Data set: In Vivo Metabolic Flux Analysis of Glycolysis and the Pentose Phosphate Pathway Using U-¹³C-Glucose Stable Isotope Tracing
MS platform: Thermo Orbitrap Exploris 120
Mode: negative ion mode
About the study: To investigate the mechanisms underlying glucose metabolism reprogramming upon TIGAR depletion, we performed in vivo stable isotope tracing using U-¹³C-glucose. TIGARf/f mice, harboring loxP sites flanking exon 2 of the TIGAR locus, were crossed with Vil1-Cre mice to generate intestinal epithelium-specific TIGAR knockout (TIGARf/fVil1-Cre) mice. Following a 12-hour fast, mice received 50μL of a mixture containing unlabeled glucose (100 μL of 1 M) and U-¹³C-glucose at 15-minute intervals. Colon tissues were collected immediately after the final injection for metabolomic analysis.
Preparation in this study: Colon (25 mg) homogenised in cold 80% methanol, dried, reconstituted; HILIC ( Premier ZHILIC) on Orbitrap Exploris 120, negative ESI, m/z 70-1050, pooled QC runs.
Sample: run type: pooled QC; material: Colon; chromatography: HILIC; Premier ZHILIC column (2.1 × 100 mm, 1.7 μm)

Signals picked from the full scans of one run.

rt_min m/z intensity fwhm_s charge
4.51 257.9401 8.6e4 5 -
4.51 157.0396 6.6e4 4 -
4.51 358.0460 3.5e5 3 -
4.51 203.0734 9.5e4 2 -
4.51 276.0131 6.4e4 3 -
4.52 161.0218 1.9e5 5 -
4.52 378.0111 1.7e5 3 -
4.53 330.0239 9.6e4 4 -
4.53 244.9736 3.0e5 6 -
4.53 245.9711 1.5e5 4 -
4.53 347.0505 9.5e4 4 -
4.54 243.9761 3.7e5 5 -
4.54 257.0776 2.0e5 2 -
4.54 378.1037 1.3e5 3 -
4.54 313.9952 7.6e4 2 -
4.55 319.0781 2.0e5 2 -
4.55 348.0482 1.9e5 4 -
4.55 373.1212 1.2e5 3 -
4.55 395.1157 1.2e5 3 -
4.55 261.0022 7.8e4 4 -
4.55 331.0214 7.2e4 3 -
4.55 253.2172 5.0e4 13 -
4.55 201.0878 4.9e4 2 -
4.55 335.0947 4.4e4 3 -
4.56 227.0527 2.3e5 5 -
4.56 161.0217 1.2e5 2 -
4.56 160.0377 1.1e5 2 -
4.56 384.0249 1.0e5 3 1
4.56 290.9447 8.6e4 4 -
4.56 303.0808 8.2e4 3 -
4.56 265.0206 4.1e4 3 -
4.56 347.1069 4.0e4 3 -
4.56 167.0438 2.4e5 4 -
4.56 230.0393 2.2e5 3 -
4.56 262.0003 1.5e5 5 -
4.56 210.0256 1.1e5 5 -
4.56 249.0467 8.6e4 3 -
4.56 309.0553 8.6e4 4 1
4.56 292.0584 8.5e4 3 -
4.56 237.9560 8.2e4 3 -
